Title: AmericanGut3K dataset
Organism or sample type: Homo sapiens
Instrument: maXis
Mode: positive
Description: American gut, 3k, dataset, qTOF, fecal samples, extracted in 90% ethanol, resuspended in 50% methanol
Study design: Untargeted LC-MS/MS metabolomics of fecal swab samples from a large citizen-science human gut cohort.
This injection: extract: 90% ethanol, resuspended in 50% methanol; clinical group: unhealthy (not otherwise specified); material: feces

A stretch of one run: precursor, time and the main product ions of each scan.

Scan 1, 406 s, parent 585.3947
mass=133.086, height=5
mass=175.144, height=2
mass=227.201, height=12
mass=228.203, height=4
mass=255.230, height=6
mass=259.239, height=2
mass=285.257, height=2
mass=345.276, height=2
mass=462.294, height=2
mass=522.310, height=6
mass=555.356, height=3
mass=582.336, height=25
mass=583.349, height=5
mass=585.396, height=100

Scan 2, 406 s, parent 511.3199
mass=89.060, height=9
mass=133.085, height=6
mass=177.112, height=7
mass=188.103, height=3
mass=221.139, height=3
mass=255.231, height=60
mass=256.237, height=13
mass=395.230, height=3
mass=500.327, height=5
mass=500.830, height=4
mass=508.842, height=3
mass=509.309, height=4
mass=511.318, height=100

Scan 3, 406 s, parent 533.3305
mass=89.060, height=3
mass=133.086, height=3
mass=177.112, height=3
mass=188.102, height=8
mass=210.111, height=8
mass=211.206, height=4
mass=227.204, height=11
mass=255.232, height=64
mass=256.234, height=9
mass=325.271, height=6
mass=522.847, height=4
mass=530.847, height=6
mass=531.385, height=30
mass=533.331, height=100

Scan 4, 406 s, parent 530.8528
mass=89.060, height=8
mass=95.088, height=4
mass=144.075, height=4
mass=210.115, height=6
mass=255.232, height=100
mass=256.234, height=16
mass=315.214, height=8
mass=522.341, height=10
mass=529.309, height=8
mass=530.854, height=6

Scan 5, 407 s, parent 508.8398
mass=89.060, height=7
mass=133.084, height=12
mass=177.113, height=5
mass=255.232, height=100
mass=256.235, height=18
mass=293.207, height=4
mass=387.248, height=6
mass=500.340, height=6
mass=506.297, height=5
mass=507.295, height=14
mass=508.841, height=6

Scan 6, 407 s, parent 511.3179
mass=89.062, height=4
mass=133.086, height=4
mass=175.133, height=3
mass=177.112, height=3
mass=211.205, height=3
mass=227.200, height=6
mass=255.231, height=50
mass=256.236, height=9
mass=257.243, height=3
mass=501.324, height=2
mass=508.842, height=8
mass=511.319, height=100

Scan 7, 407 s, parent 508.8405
mass=85.102, height=5
mass=89.061, height=12
mass=133.086, height=10
mass=227.200, height=13
mass=255.231, height=100
mass=256.232, height=13
mass=500.339, height=5
mass=507.296, height=12

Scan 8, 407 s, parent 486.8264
mass=89.061, height=12
mass=133.086, height=10
mass=177.110, height=7
mass=210.118, height=5
mass=211.204, height=7
mass=255.232, height=100
mass=256.235, height=11
mass=485.306, height=4
mass=486.833, height=5

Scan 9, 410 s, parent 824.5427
mass=255.231, height=3
mass=256.235, height=2
mass=595.329, height=3
mass=820.590, height=2
mass=824.543, height=100

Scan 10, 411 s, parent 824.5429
mass=255.231, height=3
mass=256.235, height=2
mass=595.331, height=2
mass=820.586, height=2
mass=824.543, height=100

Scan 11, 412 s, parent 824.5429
mass=255.230, height=3
mass=256.236, height=4
mass=595.331, height=2
mass=820.592, height=3
mass=821.599, height=1
mass=824.542, height=100

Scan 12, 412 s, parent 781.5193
mass=779.513, height=100
mass=781.520, height=10

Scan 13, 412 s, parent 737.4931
mass=735.487, height=100
mass=737.493, height=10

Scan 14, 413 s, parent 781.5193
mass=779.513, height=100
mass=781.520, height=11

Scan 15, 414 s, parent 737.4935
mass=735.487, height=100
mass=737.492, height=10

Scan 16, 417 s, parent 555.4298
mass=255.231, height=100
mass=256.235, height=17
mass=537.400, height=22
mass=538.402, height=7
mass=555.429, height=10

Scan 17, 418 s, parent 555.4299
mass=255.231, height=100
mass=256.235, height=16
mass=537.401, height=16
mass=538.402, height=5
mass=555.430, height=7

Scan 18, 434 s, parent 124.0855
mass=117.962, height=7
mass=124.086, height=100

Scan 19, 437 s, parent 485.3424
mass=88.047, height=7
mass=107.085, height=5
mass=117.091, height=7
mass=129.074, height=5
mass=188.106, height=5
mass=189.131, height=5
mass=207.140, height=5
mass=272.254, height=4
mass=286.714, height=7
mass=297.212, height=6
mass=467.371, height=7
mass=468.354, height=5
mass=483.309, height=8
mass=485.346, height=100

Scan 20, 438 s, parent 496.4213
mass=89.061, height=27
mass=133.087, height=36
mass=177.110, height=24
mass=265.165, height=15
mass=283.175, height=27
mass=285.273, height=20
mass=322.346, height=23
mass=375.285, height=12
mass=479.393, height=100
mass=480.397, height=42
mass=481.414, height=11
mass=493.321, height=25
mass=494.567, height=55
mass=496.415, height=61

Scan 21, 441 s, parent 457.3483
mass=87.046, height=2
mass=102.069, height=6
mass=109.099, height=3
mass=133.089, height=2
mass=166.091, height=3
mass=174.115, height=3
mass=177.109, height=2
mass=187.149, height=3
mass=188.152, height=4
mass=222.116, height=3
mass=283.263, height=29
mass=284.267, height=4
mass=455.325, height=3
mass=457.349, height=100

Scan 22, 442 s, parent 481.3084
mass=89.062, height=12
mass=133.086, height=10
mass=175.100, height=4
mass=177.110, height=8
mass=283.263, height=85
mass=284.267, height=19
mass=481.307, height=100

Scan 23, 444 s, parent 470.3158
mass=133.082, height=13
mass=144.071, height=12
mass=171.136, height=8
mass=175.090, height=9
mass=186.038, height=9
mass=188.069, height=9
mass=283.263, height=100
mass=284.189, height=12
mass=284.273, height=28
mass=285.273, height=13
mass=329.729, height=10
mass=340.715, height=9
mass=468.329, height=14
mass=468.543, height=8

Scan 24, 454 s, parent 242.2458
mass=84.087, height=56
mass=85.103, height=100
mass=125.133, height=50
mass=129.151, height=58
mass=173.115, height=54
mass=223.176, height=48
mass=234.197, height=50

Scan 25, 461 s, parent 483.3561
mass=85.103, height=11
mass=89.060, height=12
mass=95.087, height=6
mass=98.983, height=8
mass=121.099, height=10
mass=175.093, height=16
mass=261.132, height=6
mass=331.163, height=7
mass=362.127, height=11
mass=452.749, height=8
mass=480.415, height=8
mass=481.259, height=17
mass=481.350, height=100
mass=481.554, height=13

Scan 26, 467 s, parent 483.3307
mass=85.067, height=4
mass=173.132, height=4
mass=227.114, height=3
mass=234.069, height=4
mass=295.120, height=3
mass=303.305, height=3
mass=352.994, height=3
mass=398.148, height=3
mass=480.332, height=4
mass=480.551, height=4
mass=481.252, height=5
mass=481.355, height=49
mass=481.555, height=3
mass=483.329, height=100

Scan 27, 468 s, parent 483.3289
mass=227.107, height=5
mass=249.120, height=4
mass=379.967, height=5
mass=464.275, height=6
mass=480.331, height=6
mass=481.266, height=5
mass=481.351, height=100
mass=481.560, height=6
mass=483.332, height=53

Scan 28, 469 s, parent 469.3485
mass=131.071, height=11
mass=165.092, height=10
mass=171.078, height=11
mass=186.988, height=10
mass=187.036, height=36
mass=188.064, height=15
mass=202.160, height=13
mass=269.223, height=11
mass=407.295, height=10
mass=466.323, height=14
mass=466.535, height=72
mass=467.335, height=18
mass=467.537, height=39
mass=469.343, height=100

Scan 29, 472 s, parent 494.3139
mass=89.061, height=22
mass=109.103, height=22
mass=137.129, height=21
mass=143.107, height=20
mass=151.079, height=22
mass=153.102, height=24
mass=171.137, height=100
mass=177.111, height=22
mass=199.161, height=44
mass=227.196, height=29
mass=253.122, height=21
mass=297.273, height=35
mass=311.296, height=41
mass=335.405, height=23

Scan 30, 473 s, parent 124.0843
mass=78.035, height=2
mass=124.087, height=100

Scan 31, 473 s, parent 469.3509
mass=135.112, height=7
mass=169.082, height=4
mass=171.139, height=8
mass=227.208, height=7
mass=259.158, height=5
mass=311.294, height=5
mass=312.297, height=7
mass=392.279, height=4
mass=466.328, height=4
mass=466.366, height=5
mass=466.535, height=27
mass=467.258, height=5
mass=467.535, height=19
mass=469.347, height=100

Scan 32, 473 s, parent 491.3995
mass=80.057, height=7
mass=87.046, height=7
mass=89.061, height=27
mass=133.086, height=12
mass=143.106, height=5
mass=157.122, height=5
mass=177.112, height=5
mass=199.167, height=8
mass=297.279, height=32
mass=298.280, height=12
mass=311.294, height=100
mass=312.294, height=18
mass=373.349, height=5
mass=488.431, height=7

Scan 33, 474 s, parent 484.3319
mass=89.061, height=9
mass=133.085, height=12
mass=166.090, height=5
mass=177.111, height=5
mass=267.266, height=11
mass=311.295, height=100
mass=312.301, height=29
mass=313.301, height=4
mass=377.197, height=4
mass=481.260, height=5

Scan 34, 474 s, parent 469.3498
mass=109.101, height=11
mass=126.023, height=7
mass=142.162, height=8
mass=177.092, height=7
mass=193.194, height=6
mass=290.286, height=6
mass=311.291, height=48
mass=367.215, height=10
mass=466.323, height=7
mass=466.535, height=37
mass=467.276, height=8
mass=467.314, height=11
mass=467.540, height=16
mass=469.351, height=100

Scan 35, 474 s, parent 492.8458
mass=89.061, height=21
mass=133.085, height=19
mass=177.111, height=20
mass=311.294, height=100
mass=312.298, height=18

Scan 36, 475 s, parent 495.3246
mass=89.061, height=12
mass=133.086, height=22
mass=177.112, height=10
mass=311.293, height=87
mass=312.297, height=20
mass=495.323, height=100

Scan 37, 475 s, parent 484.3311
mass=83.083, height=4
mass=89.060, height=5
mass=95.085, height=4
mass=97.103, height=4
mass=133.082, height=5
mass=166.093, height=5
mass=177.107, height=5
mass=311.294, height=100
mass=312.298, height=31
mass=377.224, height=6
mass=421.243, height=5
mass=481.257, height=6

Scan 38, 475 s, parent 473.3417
mass=89.061, height=21
mass=133.085, height=19
mass=177.111, height=16
mass=221.138, height=4
mass=311.295, height=100
mass=312.299, height=17

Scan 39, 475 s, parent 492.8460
mass=89.061, height=9
mass=133.086, height=21
mass=177.113, height=7
mass=267.268, height=4
mass=311.294, height=100
mass=312.299, height=10
mass=492.843, height=5

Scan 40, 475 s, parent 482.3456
mass=81.071, height=5
mass=89.061, height=15
mass=133.087, height=9
mass=177.111, height=5
mass=267.278, height=6
mass=311.294, height=100
mass=312.297, height=17
mass=351.199, height=4
mass=480.288, height=7
mass=480.555, height=4

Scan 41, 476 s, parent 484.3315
mass=95.084, height=4
mass=97.102, height=5
mass=311.294, height=100
mass=312.296, height=27
mass=481.254, height=6

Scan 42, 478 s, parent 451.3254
mass=89.062, height=11
mass=97.102, height=7
mass=98.985, height=19
mass=133.087, height=16
mass=161.124, height=7
mass=177.110, height=18
mass=183.175, height=15
mass=184.184, height=9
mass=267.267, height=8
mass=311.294, height=100
mass=312.296, height=34
mass=313.304, height=7
mass=371.220, height=7
mass=449.349, height=8

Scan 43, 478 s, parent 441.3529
mass=82.076, height=4
mass=95.084, height=7
mass=103.038, height=4
mass=150.133, height=4
mass=161.127, height=4
mass=232.122, height=5
mass=263.263, height=5
mass=267.269, height=4
mass=311.296, height=33
mass=338.346, height=4
mass=359.284, height=5
mass=439.340, height=7
mass=439.834, height=5
mass=441.357, height=100

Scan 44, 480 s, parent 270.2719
mass=83.086, height=100
mass=95.088, height=39
mass=113.129, height=41
mass=169.080, height=32
mass=231.135, height=32
mass=250.980, height=35

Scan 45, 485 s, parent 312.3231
mass=88.078, height=2
mass=93.069, height=2
mass=111.077, height=2
mass=156.137, height=1
mass=204.975, height=1
mass=210.095, height=2
mass=220.864, height=2
mass=227.188, height=2
mass=240.820, height=1
mass=255.272, height=3
mass=270.284, height=1
mass=309.911, height=2
mass=310.307, height=3
mass=312.325, height=100

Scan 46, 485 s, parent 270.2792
mass=270.280, height=75
mass=270.313, height=100
mass=270.714, height=10

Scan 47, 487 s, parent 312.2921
mass=81.069, height=4
mass=85.103, height=5
mass=93.072, height=3
mass=95.080, height=3
mass=116.107, height=3
mass=123.116, height=4
mass=144.141, height=5
mass=214.873, height=3
mass=224.164, height=6
mass=242.247, height=4
mass=284.281, height=3
mass=295.180, height=3
mass=310.320, height=7
mass=312.297, height=100

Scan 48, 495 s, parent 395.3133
mass=97.101, height=4
mass=146.073, height=6
mass=228.204, height=4
mass=267.075, height=5
mass=326.854, height=5
mass=340.309, height=5
mass=362.220, height=4
mass=392.294, height=6
mass=393.211, height=24
mass=393.332, height=9
mass=395.311, height=100

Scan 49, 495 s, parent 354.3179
mass=93.031, height=6
mass=125.099, height=6
mass=131.092, height=12
mass=132.089, height=6
mass=158.161, height=6
mass=289.062, height=7
mass=303.021, height=8
mass=313.284, height=13
mass=315.293, height=8
mass=331.301, height=100
mass=331.355, height=12
mass=332.299, height=24
mass=352.356, height=6
mass=354.322, height=18

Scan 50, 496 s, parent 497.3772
mass=81.070, height=4
mass=89.061, height=5
mass=95.087, height=10
mass=98.983, height=6
mass=123.123, height=6
mass=155.115, height=5
mass=205.201, height=5
mass=221.133, height=5
mass=227.195, height=5
mass=317.326, height=6
mass=494.358, height=4
mass=494.568, height=100
mass=495.504, height=6
mass=495.571, height=62

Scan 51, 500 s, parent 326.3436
mass=85.029, height=8
mass=121.100, height=8
mass=123.117, height=8
mass=125.133, height=6
mass=168.136, height=10
mass=242.840, height=5
mass=243.887, height=6
mass=249.238, height=5
mass=270.110, height=10
mass=286.980, height=6
mass=307.212, height=7
mass=308.250, height=6
mass=324.334, height=13
mass=326.345, height=100

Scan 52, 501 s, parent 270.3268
mass=85.102, height=93
mass=86.106, height=83
mass=99.120, height=100
mass=139.110, height=90
mass=230.139, height=100

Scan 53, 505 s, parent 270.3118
mass=111.096, height=5
mass=123.079, height=5
mass=167.087, height=4
mass=270.314, height=100

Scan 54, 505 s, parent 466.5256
mass=123.119, height=98
mass=126.022, height=89
mass=162.908, height=47
mass=217.150, height=51
mass=223.147, height=51
mass=231.173, height=100
mass=267.144, height=53
mass=283.039, height=47
mass=304.127, height=51
mass=316.951, height=49
mass=358.204, height=69
mass=405.809, height=47
mass=448.032, height=49
mass=463.292, height=51

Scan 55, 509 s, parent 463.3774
mass=95.084, height=18
mass=119.082, height=38
mass=125.061, height=18
mass=139.074, height=37
mass=151.072, height=26
mass=168.098, height=21
mass=175.109, height=18
mass=177.162, height=17
mass=205.129, height=25
mass=302.143, height=19
mass=316.164, height=21
mass=446.358, height=19
mass=461.331, height=21
mass=463.373, height=100

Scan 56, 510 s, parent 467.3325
mass=86.102, height=11
mass=95.087, height=23
mass=191.144, height=9
mass=227.021, height=9
mass=319.136, height=8
mass=323.267, height=14
mass=386.215, height=8
mass=392.200, height=9
mass=446.381, height=10
mass=464.372, height=18
mass=464.520, height=8
mass=465.321, height=11
mass=465.364, height=15
mass=467.338, height=100

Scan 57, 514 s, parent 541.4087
mass=142.025, height=12
mass=161.137, height=4
mass=171.132, height=4
mass=243.119, height=4
mass=265.018, height=5
mass=273.158, height=4
mass=282.284, height=7
mass=283.259, height=10
mass=297.091, height=3
mass=356.074, height=3
mass=375.212, height=4
mass=539.369, height=5
mass=539.390, height=6
mass=541.406, height=100

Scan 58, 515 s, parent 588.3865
mass=87.044, height=7
mass=115.109, height=8
mass=117.091, height=7
mass=199.170, height=6
mass=227.200, height=50
mass=228.205, height=14
mass=255.233, height=10
mass=311.295, height=7
mass=352.249, height=11
mass=558.012, height=11
mass=585.908, height=10
mass=586.046, height=18
mass=586.420, height=6
mass=588.389, height=100

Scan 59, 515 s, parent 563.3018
mass=227.202, height=47
mass=282.279, height=10
mass=283.260, height=9
mass=310.312, height=17
mass=419.229, height=9
mass=420.234, height=11
mass=433.213, height=12
mass=447.217, height=10
mass=448.261, height=9
mass=461.235, height=23
mass=544.432, height=12
mass=561.327, height=41
mass=561.401, height=13
mass=563.305, height=100

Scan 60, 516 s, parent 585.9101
mass=95.092, height=13
mass=115.108, height=13
mass=117.093, height=35
mass=163.145, height=12
mass=227.199, height=100
mass=228.205, height=15
mass=254.153, height=16
mass=334.237, height=15
mass=343.297, height=11
mass=352.248, height=12
mass=557.755, height=12
mass=558.011, height=31
mass=583.428, height=20
mass=585.912, height=56

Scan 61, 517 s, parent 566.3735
mass=171.117, height=5
mass=204.162, height=6
mass=227.200, height=57
mass=228.205, height=6
mass=255.232, height=6
mass=281.294, height=5
mass=282.278, height=10
mass=309.277, height=12
mass=310.312, height=10
mass=311.290, height=4
mass=563.293, height=5
mass=563.903, height=14
mass=564.391, height=15
mass=566.373, height=100

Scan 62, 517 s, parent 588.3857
mass=99.083, height=15
mass=115.110, height=29
mass=117.090, height=29
mass=173.158, height=16
mass=175.131, height=29
mass=227.198, height=28
mass=231.194, height=11
mass=283.262, height=11
mass=291.218, height=15
mass=348.247, height=11
mass=352.251, height=16
mass=558.008, height=15
mass=586.055, height=27
mass=588.388, height=100

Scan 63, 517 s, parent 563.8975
mass=89.062, height=11
mass=133.089, height=12
mass=183.171, height=12
mass=188.072, height=8
mass=199.176, height=12
mass=227.199, height=100
mass=228.205, height=15
mass=282.273, height=18
mass=283.279, height=9
mass=310.317, height=9
mass=355.008, height=8
mass=561.315, height=18
mass=561.357, height=13
mass=561.450, height=9

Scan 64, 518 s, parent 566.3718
mass=151.048, height=5
mass=183.174, height=3
mass=193.109, height=3
mass=227.202, height=21
mass=228.201, height=8
mass=282.280, height=6
mass=283.277, height=4
mass=310.308, height=11
mass=311.290, height=8
mass=323.214, height=3
mass=399.014, height=3
mass=563.905, height=5
mass=564.395, height=5
mass=566.373, height=100

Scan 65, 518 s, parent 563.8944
mass=123.165, height=10
mass=173.158, height=11
mass=226.871, height=10
mass=227.199, height=100
mass=228.205, height=25
mass=282.280, height=13
mass=310.311, height=24
mass=311.332, height=12
mass=323.217, height=18
mass=522.717, height=10
mass=560.389, height=17
mass=561.326, height=26
mass=561.399, height=13
mass=563.898, height=21

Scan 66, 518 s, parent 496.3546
mass=312.299, height=4
mass=421.304, height=6
mass=481.336, height=4
mass=494.566, height=100
mass=496.354, height=34

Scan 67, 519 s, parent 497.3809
mass=216.186, height=4
mass=237.162, height=4
mass=255.207, height=8
mass=494.564, height=100
mass=495.569, height=69
mass=497.383, height=44

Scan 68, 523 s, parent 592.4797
mass=171.136, height=42
mass=199.168, height=89
mass=200.177, height=13
mass=227.202, height=100
mass=228.207, height=22
mass=233.172, height=13
mass=255.230, height=43
mass=256.235, height=18
mass=310.309, height=42
mass=311.298, height=18
mass=334.243, height=13
mass=352.253, height=35
mass=590.491, height=25
mass=592.484, height=66

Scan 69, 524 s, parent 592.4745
mass=133.086, height=17
mass=171.140, height=58
mass=199.164, height=34
mass=227.198, height=29
mass=255.231, height=100
mass=256.234, height=24
mass=310.313, height=33
mass=311.290, height=22
mass=334.237, height=21
mass=335.236, height=17
mass=352.252, height=23
mass=366.268, height=16
mass=590.479, height=19
mass=592.476, height=65

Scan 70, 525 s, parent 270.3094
mass=85.103, height=49
mass=149.138, height=100
mass=151.145, height=58
mass=200.064, height=60

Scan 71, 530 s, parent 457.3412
mass=87.042, height=11
mass=105.072, height=11
mass=160.815, height=9
mass=213.116, height=8
mass=217.191, height=9
mass=222.222, height=7
mass=236.054, height=7
mass=299.044, height=8
mass=347.185, height=7
mass=423.150, height=8
mass=435.427, height=8
mass=438.353, height=9
mass=455.343, height=12
mass=457.346, height=100

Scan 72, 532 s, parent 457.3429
mass=163.147, height=8
mass=177.113, height=7
mass=193.093, height=8
mass=197.096, height=6
mass=223.086, height=7
mass=263.260, height=5
mass=351.379, height=5
mass=367.240, height=8
mass=422.889, height=8
mass=440.789, height=7
mass=440.849, height=5
mass=455.208, height=5
mass=455.347, height=6
mass=457.336, height=100

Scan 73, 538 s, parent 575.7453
mass=81.031, height=21
mass=115.074, height=13
mass=117.090, height=100
mass=146.116, height=26
mass=151.077, height=12
mass=175.131, height=28
mass=204.153, height=19
mass=215.144, height=37
mass=233.176, height=30
mass=244.167, height=24
mass=273.183, height=19
mass=281.077, height=12
mass=356.798, height=15
mass=573.366, height=19

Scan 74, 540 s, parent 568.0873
mass=87.045, height=21
mass=117.091, height=85
mass=146.111, height=32
mass=175.131, height=88
mass=233.171, height=21
mass=262.251, height=28
mass=281.296, height=29
mass=282.274, height=100
mass=310.308, height=96
mass=311.315, height=23
mass=312.312, height=25
mass=565.359, height=20
mass=565.566, height=70
mass=566.571, height=18

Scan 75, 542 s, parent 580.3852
mass=117.092, height=22
mass=199.172, height=7
mass=215.147, height=14
mass=227.196, height=9
mass=229.144, height=7
mass=255.232, height=15
mass=256.235, height=8
mass=279.235, height=6
mass=282.278, height=14
mass=496.342, height=6
mass=543.482, height=6
mass=577.396, height=6
mass=578.411, height=6
mass=580.389, height=100

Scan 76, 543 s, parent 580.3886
mass=98.985, height=6
mass=117.091, height=7
mass=175.118, height=4
mass=185.111, height=5
mass=227.201, height=18
mass=228.204, height=4
mass=244.164, height=5
mass=255.230, height=15
mass=255.257, height=6
mass=282.277, height=11
mass=435.352, height=4
mass=577.909, height=5
mass=578.414, height=12
mass=580.388, height=100

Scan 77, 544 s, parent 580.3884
mass=81.028, height=4
mass=98.986, height=5
mass=156.095, height=3
mass=186.124, height=9
mass=227.202, height=8
mass=228.143, height=4
mass=282.275, height=7
mass=310.325, height=3
mass=324.278, height=5
mass=553.367, height=3
mass=564.527, height=4
mass=577.908, height=6
mass=578.408, height=7
mass=580.388, height=100

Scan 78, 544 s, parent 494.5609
mass=98.985, height=27
mass=116.998, height=4
mass=168.950, height=2
mass=190.891, height=2
mass=221.132, height=2
mass=255.219, height=2
mass=267.171, height=9
mass=278.292, height=2
mass=284.025, height=2
mass=363.912, height=2
mass=435.368, height=4
mass=457.337, height=4
mass=492.566, height=3
mass=494.567, height=100

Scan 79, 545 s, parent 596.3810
mass=87.046, height=15
mass=117.094, height=11
mass=133.090, height=11
mass=166.094, height=7
mass=177.112, height=10
mass=199.130, height=9
mass=221.141, height=18
mass=249.109, height=8
mass=293.136, height=18
mass=310.312, height=14
mass=371.239, height=7
mass=513.391, height=9
mass=593.597, height=10
mass=596.373, height=100

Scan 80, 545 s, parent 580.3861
mass=97.105, height=9
mass=190.090, height=9
mass=199.158, height=8
mass=215.147, height=11
mass=227.201, height=13
mass=249.124, height=12
mass=255.238, height=8
mass=295.099, height=9
mass=299.262, height=8
mass=302.305, height=8
mass=564.534, height=12
mass=577.393, height=10
mass=578.413, height=10
mass=580.389, height=100

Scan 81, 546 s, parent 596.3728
mass=89.060, height=11
mass=117.091, height=28
mass=133.078, height=10
mass=175.132, height=9
mass=221.138, height=11
mass=244.138, height=7
mass=244.161, height=14
mass=279.228, height=18
mass=310.310, height=9
mass=311.302, height=9
mass=485.834, height=7
mass=488.340, height=7
mass=593.402, height=8
mass=596.373, height=100

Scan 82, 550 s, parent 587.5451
mass=97.064, height=3
mass=101.098, height=4
mass=117.090, height=10
mass=146.109, height=5
mass=175.132, height=14
mass=233.176, height=8
mass=254.074, height=3
mass=291.213, height=5
mass=542.423, height=3
mass=558.010, height=4
mass=584.455, height=7
mass=585.443, height=3
mass=586.044, height=4
mass=587.548, height=100

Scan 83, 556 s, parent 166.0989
mass=83.062, height=2
mass=109.074, height=3
mass=120.084, height=2
mass=124.086, height=32
mass=126.072, height=3
mass=127.014, height=4
mass=148.091, height=1
mass=166.097, height=100

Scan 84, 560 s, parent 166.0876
mass=83.063, height=10
mass=84.046, height=5
mass=85.035, height=6
mass=85.049, height=6
mass=124.086, height=100
mass=125.057, height=6
mass=125.078, height=14
mass=148.083, height=11
mass=157.151, height=4

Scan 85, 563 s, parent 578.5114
mass=149.131, height=10
mass=157.127, height=8
mass=173.122, height=8
mass=177.127, height=12
mass=198.910, height=8
mass=298.282, height=9
mass=553.581, height=10
mass=561.487, height=10
mass=564.506, height=9
mass=575.378, height=27
mass=575.416, height=29
mass=576.493, height=11
mass=576.677, height=10
mass=578.509, height=100

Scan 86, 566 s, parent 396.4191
mass=172.172, height=18
mass=181.071, height=4
mass=186.190, height=4
mass=194.166, height=4
mass=203.178, height=5
mass=243.093, height=4
mass=255.053, height=4
mass=270.274, height=4
mass=282.235, height=4
mass=392.750, height=5
mass=393.854, height=7
mass=394.207, height=6
mass=394.252, height=5
mass=396.416, height=100

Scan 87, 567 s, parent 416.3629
mass=85.103, height=3
mass=135.082, height=3
mass=146.066, height=2
mass=150.067, height=10
mass=151.076, height=48
mass=152.083, height=4
mass=157.099, height=2
mass=161.058, height=2
mass=164.077, height=2
mass=177.090, height=4
mass=191.107, height=12
mass=205.123, height=3
mass=291.232, height=3
mass=416.367, height=100

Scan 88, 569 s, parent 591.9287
mass=81.033, height=36
mass=253.140, height=31
mass=253.887, height=37
mass=255.231, height=62
mass=283.264, height=65
mass=310.308, height=73
mass=329.232, height=46
mass=350.283, height=31
mass=353.274, height=35
mass=589.340, height=100
mass=589.390, height=75
mass=589.428, height=81
mass=590.409, height=44
mass=591.921, height=45

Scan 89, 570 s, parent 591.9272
mass=143.078, height=33
mass=147.015, height=34
mass=211.208, height=33
mass=227.198, height=100
mass=283.261, height=54
mass=309.332, height=38
mass=314.697, height=50
mass=413.266, height=35
mass=525.268, height=39
mass=588.571, height=36
mass=588.857, height=41
mass=589.449, height=40
mass=590.371, height=38
mass=591.928, height=91

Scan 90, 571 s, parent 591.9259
mass=152.065, height=27
mass=227.200, height=58
mass=228.199, height=73
mass=283.262, height=100
mass=284.264, height=32
mass=310.307, height=65
mass=366.264, height=28
mass=588.416, height=55
mass=588.550, height=42
mass=588.894, height=38
mass=588.929, height=27
mass=589.353, height=30
mass=589.416, height=34
mass=591.924, height=63

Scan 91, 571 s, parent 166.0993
mass=83.062, height=5
mass=96.057, height=4
mass=124.088, height=78
mass=125.073, height=3
mass=125.092, height=3
mass=146.888, height=5
mass=148.083, height=9
mass=149.132, height=4
mass=166.097, height=100
